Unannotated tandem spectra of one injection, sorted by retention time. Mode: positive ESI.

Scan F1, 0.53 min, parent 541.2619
strong (>30%): 541.262
weak (<5%): 120.080 137.059 163.030 167.059 176.069 183.113 193.044 194.077 242.036 298.093 308.807 315.035 317.095 329.019 437.060 443.682 481.234 481.268 502.226 539.231 539.271

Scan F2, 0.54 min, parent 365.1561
strong (>30%): 365.158
medium (5-30%): 363.160
weak (<5%): 98.066 123.066 127.029 137.045 148.079 161.008 166.089 179.021 183.061 198.988 206.043 234.099 271.137 283.005 284.240 319.166 321.104 333.254 348.126 348.195

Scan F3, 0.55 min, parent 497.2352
strong (>30%): 497.235
weak (<5%): 144.064 152.082 157.014 166.083 175.146 176.104 188.069 239.045 242.101 258.082 258.155 291.060 292.051 294.099 317.114 330.065 336.147 350.132 405.011 495.124 495.234

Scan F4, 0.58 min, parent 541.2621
strong (>30%): 541.261
weak (<5%): 166.076 185.982 187.033 188.076 199.109 211.093 268.057 277.188 309.090 329.947 335.088 342.075 344.253 366.216 409.082 417.342 497.248 521.071 539.184 539.230 539.264

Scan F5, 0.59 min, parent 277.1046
strong (>30%): 277.103
medium (5-30%): 87.025 103.051 112.076 114.056 114.091 130.068 131.054 143.063 145.074 150.073 155.071 156.039 170.081 186.096 202.048 230.075 232.085 255.022 260.072 260.149 275.107

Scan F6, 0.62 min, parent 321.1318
strong (>30%): 319.137 321.131
medium (5-30%): 96.040 100.046 102.054 102.068 108.045 109.036 119.005 121.966 141.053 156.086 157.094 165.054 166.091 173.984 177.202 184.082 226.018 228.040 263.134 274.110

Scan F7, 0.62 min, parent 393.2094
strong (>30%): 393.211
medium (5-30%): 120.080 166.084
weak (<5%): 95.009 108.082 109.081 136.076 137.082 149.027 156.063 209.097 224.019 227.100 232.104 238.060 259.080 309.077 345.164 347.182 373.151 391.150 391.246

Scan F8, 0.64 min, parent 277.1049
strong (>30%): 214.147 260.148 275.140 277.108
medium (5-30%): 80.051 108.089 114.092 117.059 120.080 121.082 136.074 154.049 158.116 160.124 202.088 204.091 229.993 231.084 260.108 262.143 274.986 275.108

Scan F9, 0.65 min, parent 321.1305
strong (>30%): 319.135 321.134
medium (5-30%): 116.071 132.975 158.116 160.045 165.058 168.071 176.973 183.081 205.033 225.070 232.144 246.094 257.086 259.936 264.915 274.099 275.135 291.051 302.107 304.112

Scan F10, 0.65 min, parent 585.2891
strong (>30%): 585.284
weak (<5%): 85.065 114.057 120.076 121.100 159.115 196.051 216.075 244.076 300.122 306.920 309.170 321.018 361.087 397.149 445.084 450.063 454.200 486.663 525.282 568.214 583.279

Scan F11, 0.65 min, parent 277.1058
strong (>30%): 136.073 277.103
medium (5-30%): 81.034 95.051 96.065 97.027 112.087 118.064 132.094 145.089 175.100 214.101 242.010 242.135 246.921 248.157 251.020 254.042 260.084 260.149 261.073 275.110

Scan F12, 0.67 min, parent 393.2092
strong (>30%): 393.207
weak (<5%): 102.086 108.044 131.003 132.103 149.020 149.059 164.153 166.088 169.174 182.074 195.120 201.026 226.110 227.033 235.105 253.123 265.086 329.196 333.866 391.152 391.204

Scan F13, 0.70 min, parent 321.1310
strong (>30%): 319.133 321.131
medium (5-30%): 102.038 146.060 163.034 169.028 207.046 234.035 244.030 276.091
weak (<5%): 84.959 96.044 97.085 113.992 151.066 159.092 166.087 173.133 176.986 197.099 227.088 259.089

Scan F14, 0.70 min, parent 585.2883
strong (>30%): 585.291
weak (<5%): 98.059 135.078 165.049 183.102 203.005 220.118 223.016 224.083 228.053 258.148 266.040 293.155 324.095 324.132 325.032 355.252 389.960 391.096 418.498 485.217 583.286

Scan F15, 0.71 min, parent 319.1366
strong (>30%): 319.135
medium (5-30%): 132.099
weak (<5%): 118.085 126.089 137.077 146.089 148.077 151.091 166.085 188.097 191.097 203.095 214.064 225.075 231.132 235.143 243.127 278.057 292.041 306.957 317.103 317.150

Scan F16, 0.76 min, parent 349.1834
strong (>30%): 349.183
medium (5-30%): 132.100 154.084
weak (<5%): 89.058 107.057 130.090 131.008 149.067 154.061 158.063 162.082 165.064 192.106 227.191 230.073 238.043 241.073 243.110 310.125 330.156 347.108 347.149

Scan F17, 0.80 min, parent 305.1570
strong (>30%): 305.157
medium (5-30%): 84.044 98.974 125.080 127.098 133.075 136.079 138.054 145.056 145.074 146.060 152.104 156.071 158.124 162.060 162.087 257.148 268.099 286.160 297.081 303.102 303.151

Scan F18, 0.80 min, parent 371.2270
strong (>30%): 89.060 239.155 369.197
medium (5-30%): 84.082 87.046 91.039 111.042 113.974 129.053 130.049 132.106 133.090 145.087 147.065 158.121 165.053 177.112 221.141 255.097 308.096 355.074 369.354

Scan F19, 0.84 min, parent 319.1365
strong (>30%): 319.136
medium (5-30%): 81.072 116.072 130.051 130.979 157.024 157.078 158.092 168.083 170.065 171.062 173.127 173.994 175.016 182.047 188.829 197.052 203.003 204.969 265.094 317.186 317.206

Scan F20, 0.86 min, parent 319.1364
strong (>30%): 319.139
medium (5-30%): 85.064 86.098 89.059 124.080 128.071 135.041 146.975 147.041 164.984 188.037 189.015 195.101 204.024 226.118 260.112 272.074 290.098 300.172 301.063 302.157 317.150

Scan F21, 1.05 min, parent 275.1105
strong (>30%): 275.113
medium (5-30%): 81.067 107.083 114.088 119.083 134.105 144.916 145.027 175.084 179.178 194.943 215.026 215.059 215.087 220.955 223.042 229.990 230.028 243.046 246.060 251.028 258.170

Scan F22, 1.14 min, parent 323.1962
strong (>30%): 165.058 264.121 321.147 323.199
medium (5-30%): 114.057 123.106 149.018 153.054 166.873 177.044 191.055 207.960 210.110 214.013 218.117 218.845 219.113 238.993 265.124 276.100 282.987 289.087

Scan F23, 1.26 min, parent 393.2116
strong (>30%): 393.206
medium (5-30%): 130.066 156.994 157.971 193.019 197.069 199.101 208.101 208.936 210.102 211.103 221.092 281.116 291.131 325.048 335.057 335.160 347.183 351.095 369.180 371.095 391.195

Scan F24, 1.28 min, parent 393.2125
strong (>30%): 393.210
medium (5-30%): 129.992 136.076 149.021 167.034 171.047 182.074 188.071 240.112 275.096 279.165 297.974 303.173 313.021 323.124 327.995 329.184 331.193 342.337 347.186 365.191 370.186

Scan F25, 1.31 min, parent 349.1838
strong (>30%): 349.184
medium (5-30%): 116.002 121.074 152.041 165.124 169.015 175.039 181.071 182.006 188.092 199.171 208.096 223.152 268.049 272.101 281.160 299.116 306.666 312.121 347.115 347.149 347.171

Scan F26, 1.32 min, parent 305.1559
strong (>30%): 305.153
medium (5-30%): 99.894 114.090 145.096 154.932 165.049 166.056 169.050 175.071 178.139 182.102 192.102 205.078 208.097 214.005 236.005 263.203 274.112 275.088 279.149 281.916 300.041

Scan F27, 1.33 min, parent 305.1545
strong (>30%): 305.157
medium (5-30%): 86.094 112.108 129.089 132.042 134.996 144.074 146.057 166.079 171.113 205.062 215.104 243.105 244.167 245.128 260.171 260.971 267.176 287.085 299.097 303.138 303.194

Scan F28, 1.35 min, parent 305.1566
strong (>30%): 305.156
medium (5-30%): 125.062 127.081 131.950 132.094 141.108 147.031 150.037 159.099 209.051 230.077 238.093 253.883 263.904 265.905 275.062 275.116 280.975 288.097 303.138 303.170 303.203

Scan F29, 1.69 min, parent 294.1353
strong (>30%): 114.053 292.159 294.136
medium (5-30%): 86.093 87.045 111.044 120.078 136.075 147.119 166.113 172.074 182.080 188.040 212.103 212.957 230.118 233.079 237.077 247.069 275.089 278.094 292.202

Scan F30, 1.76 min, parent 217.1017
strong (>30%): 144.078 217.104
medium (5-30%): 99.020 99.118 117.058 121.039 122.853 131.003 146.855 154.007 154.124 157.038 158.120 160.037 160.201 160.970 173.113 174.112 181.100 200.099 213.010 215.054

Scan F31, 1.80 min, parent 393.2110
strong (>30%): 393.207
medium (5-30%): 122.097 131.003 138.049 149.023 149.109 183.095 287.111 327.159 347.185 352.201 365.199
weak (<5%): 128.987 175.077 199.173 206.120 227.055 261.078 322.992 328.167 349.183 365.021

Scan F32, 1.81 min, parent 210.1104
strong (>30%): 210.110
medium (5-30%): 94.030 96.041 103.979 121.075 125.058 152.963 176.985 181.105 189.991 191.013 191.121 193.134

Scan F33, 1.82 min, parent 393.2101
strong (>30%): 393.210
medium (5-30%): 149.023 281.802 303.185 329.188 345.116 347.183
weak (<5%): 122.138 129.966 142.084 150.086 153.064 192.068 237.109 278.943 313.219 365.207 373.154 374.976 391.096 391.139 391.208

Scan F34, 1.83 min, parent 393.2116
strong (>30%): 393.214
medium (5-30%): 81.030 129.069 165.112 177.113 187.096 190.876 225.079 234.067 249.061 255.085 277.104 292.060 327.159 329.169 341.050 341.253 347.146 347.187 350.057 352.172 365.199

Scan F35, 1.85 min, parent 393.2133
strong (>30%): 127.003 149.022 150.026 164.930 188.972 199.052 221.020 227.037 235.110 244.144 248.160 248.989 260.130 292.933 295.112 310.171 331.009 336.943 337.219 368.204 388.861 391.192

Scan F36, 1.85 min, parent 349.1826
strong (>30%): 349.185
medium (5-30%): 116.047 142.075 162.058 175.009 175.087 176.053 198.943 200.146 202.872 206.116 215.103 219.927 227.200 238.063 245.097 260.103 333.103 333.152 337.213 345.184 347.163

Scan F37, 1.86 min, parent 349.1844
strong (>30%): 349.182
medium (5-30%): 85.099 120.041 133.074 155.079 164.072 178.126 199.964 215.123 227.203 230.996 235.275 241.931 252.088 260.126 267.174 272.101 288.133 323.973 347.073 347.162 347.225

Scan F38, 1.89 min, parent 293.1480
strong (>30%): 293.151
medium (5-30%): 79.054 103.037 113.058 133.970 149.109 151.121 151.983 155.082 177.032 180.104 186.115 196.093 230.120 248.129 253.012 257.983 268.940 273.907 282.031 291.133 291.197

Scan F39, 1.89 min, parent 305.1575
strong (>30%): 305.159
medium (5-30%): 109.102 114.049 115.053 124.052 134.058 144.099 165.072 180.083 188.071 198.117 199.076 200.176 208.860 223.092 224.136 230.879 234.151 235.021 242.983 258.115 303.148

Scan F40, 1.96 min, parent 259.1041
strong (>30%): 184.071 202.082
medium (5-30%): 83.045 92.056 111.077 114.000 114.053 117.020 120.019 144.081 150.133 157.025 173.077 175.034 183.181 185.052 196.150 203.060 235.051 237.113 241.099 243.198

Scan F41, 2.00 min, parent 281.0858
strong (>30%): 83.085 95.084 97.035 105.074 119.072 126.091 129.096 149.020 150.023 150.085 166.088 170.084 179.140 180.108 192.993 196.069 216.103 220.887 240.117 245.092 250.049 265.920

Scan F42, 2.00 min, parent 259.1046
strong (>30%): 184.073 202.082
medium (5-30%): 81.032 84.959 85.041 114.055 115.053 154.071 157.031 185.052 188.113 198.126 210.051 212.090 220.213 225.150 241.090
weak (<5%): 94.953 99.100 112.050 136.070 142.022

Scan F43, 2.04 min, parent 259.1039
strong (>30%): 184.071 202.082
medium (5-30%): 80.984 113.031 113.051 150.095 172.079 185.028 185.057 203.083 212.109 219.043 222.081 259.104
weak (<5%): 156.961 176.071 194.139 207.007 207.058 214.130 217.100 233.067

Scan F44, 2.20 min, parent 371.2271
strong (>30%): 89.059 133.085 371.228
medium (5-30%): 83.050 115.060 127.118 129.056 134.088 147.065 183.113 184.142 186.122 195.121 221.130 228.109 229.068 251.977 269.109 283.178 295.108 369.176 369.212

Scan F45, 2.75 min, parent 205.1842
strong (>30%): 205.185
medium (5-30%): 178.167 194.097 196.180
weak (<5%): 84.101 107.076 131.099 134.096 142.063 145.053 149.119 151.158 161.099 162.130 183.134 189.181 200.205

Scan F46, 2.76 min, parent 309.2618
strong (>30%): 309.263
medium (5-30%): 81.090 82.085 86.119 96.069 114.094 117.100 120.111 126.125 146.103 159.124 166.129 194.189 261.199 289.226 290.187 290.218 291.244 307.239 307.278
weak (<5%): 109.081 181.129

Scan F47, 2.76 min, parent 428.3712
strong (>30%): 89.082 133.120
medium (5-30%): 80.074 87.066 102.092 111.103 120.108 124.111 134.123 144.110 146.133 155.139 166.134 177.159 188.154 426.273 426.303 426.342
weak (<5%): 90.089 147.079 210.171 283.248

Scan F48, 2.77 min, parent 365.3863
strong (>30%): 156.178 183.197
medium (5-30%): 157.183 184.200
weak (<5%): 85.085 93.091 95.109 120.112 121.099 134.132 177.108 217.155 301.264 363.250 363.285

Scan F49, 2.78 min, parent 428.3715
strong (>30%): 89.082 133.120
medium (5-30%): 80.074 86.118 102.092 107.097 120.115 124.113 144.116 146.131 147.084 155.139 164.148 177.157 188.156 203.190 264.207 393.311 426.260 426.312 426.327 426.361

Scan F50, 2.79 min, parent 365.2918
strong (>30%): 156.138 183.149
medium (5-30%): 157.138 184.154
weak (<5%): 81.069 85.064 128.060 145.100 149.111 160.076 179.088 179.120 185.115 193.139 205.133 207.069 321.199 346.194 363.102 363.142 363.179 363.223

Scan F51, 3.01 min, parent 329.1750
strong (>30%): 329.177
medium (5-30%): 81.068 86.094 91.053 107.085 115.050 121.067 123.113 137.059 177.120 179.075 182.076 187.060 198.152 201.163 220.076 249.150 251.142 274.093 290.192 327.157 327.201

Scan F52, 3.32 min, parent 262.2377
strong (>30%): 262.238
medium (5-30%): 88.073 214.218
weak (<5%): 91.049 95.047 97.098 107.087 116.983 118.087 120.088 121.066 122.080 147.095 159.028 174.182 187.110 202.177 215.221 232.140 244.054 245.159 254.177

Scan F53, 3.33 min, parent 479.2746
strong (>30%): 123.055 255.097 330.208 418.260 462.250 479.272
medium (5-30%): 95.084 104.108 146.058 148.075 161.080 174.090 186.090 256.102 286.216 287.211 304.230 347.235 348.234 419.264 461.280 463.253

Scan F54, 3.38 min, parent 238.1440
strong (>30%): 178.122 238.144
medium (5-30%): 136.109 148.076
weak (<5%): 83.047 83.084 95.070 107.075 109.066 111.029 111.081 119.086 121.092 122.112 134.096 135.078 137.096 139.057 159.086 162.092 163.075 179.131

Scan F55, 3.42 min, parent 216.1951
strong (>30%): 174.185 216.197
medium (5-30%): 156.173 175.186 198.187
weak (<5%): 79.053 83.114 86.059 86.094 87.043 109.097 121.040 170.156

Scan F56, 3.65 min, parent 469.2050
strong (>30%): 467.225 469.205
medium (5-30%): 119.085 147.117 407.203 409.184
weak (<5%): 81.067 91.054 93.068 105.071 131.085 133.101 145.099 148.121 161.129 187.148 205.161 289.142 347.181 349.163 408.211 410.185

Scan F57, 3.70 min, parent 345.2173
strong (>30%): 146.061 285.197 345.218
medium (5-30%): 81.069 123.056 130.066 147.052 149.070 158.060 170.060 173.072 175.087 184.073 185.073 187.084 198.092 199.087 206.070 216.060 219.076 284.201 286.201

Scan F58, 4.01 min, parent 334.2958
strong (>30%): 334.295
medium (5-30%): 88.074 242.252 286.274
weak (<5%): 89.060 104.069 121.063 122.069 132.100 147.081 162.079 162.115 166.107 174.138 177.094 213.147 227.197 243.251 287.273 294.118 305.162 316.282

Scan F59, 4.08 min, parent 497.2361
strong (>30%): 495.256 497.237
medium (5-30%): 133.099 165.091 375.218 435.236 437.219 441.339 442.343
weak (<5%): 79.051 93.068 95.087 117.067 119.085 121.101 159.115 173.129 175.147 191.106 205.122 315.197 436.239

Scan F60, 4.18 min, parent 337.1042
strong (>30%): 337.105
medium (5-30%): 335.220
weak (<5%): 101.072 109.071 111.115 119.105 125.094 139.026 139.109 144.101 152.062 195.143 197.127 217.041 228.234 278.149 280.162 318.106 318.285 320.277 321.261 335.262

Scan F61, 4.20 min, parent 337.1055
strong (>30%): 337.104
weak (<5%): 81.071 97.103 107.047 109.103 113.095 115.074 119.082 123.115 139.112 147.121 149.022 184.165 185.172 205.116 214.146 268.184 310.058 320.261 321.317 335.174 335.226

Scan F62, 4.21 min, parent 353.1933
strong (>30%): 293.172 313.183 331.193 353.197
medium (5-30%): 109.099 111.082 124.003 151.110 185.027 203.185 215.115 221.128 233.155 272.135 294.174 294.245 332.201 334.241 335.234 336.288 351.178 351.213

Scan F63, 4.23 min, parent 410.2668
strong (>30%): 238.255 410.267
medium (5-30%): 155.012 239.256 256.260 336.230 351.181 392.264
weak (<5%): 81.069 83.085 84.081 93.068 109.101 111.118 131.117 142.027 173.134 193.086 193.195 289.174 405.158 408.218

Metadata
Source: Homo sapiens
Acquired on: maXis
Study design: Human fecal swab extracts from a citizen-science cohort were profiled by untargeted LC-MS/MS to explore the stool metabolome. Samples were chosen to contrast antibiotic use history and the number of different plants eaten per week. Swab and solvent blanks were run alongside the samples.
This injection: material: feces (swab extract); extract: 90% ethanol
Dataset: AMG 500 09202016
Tags: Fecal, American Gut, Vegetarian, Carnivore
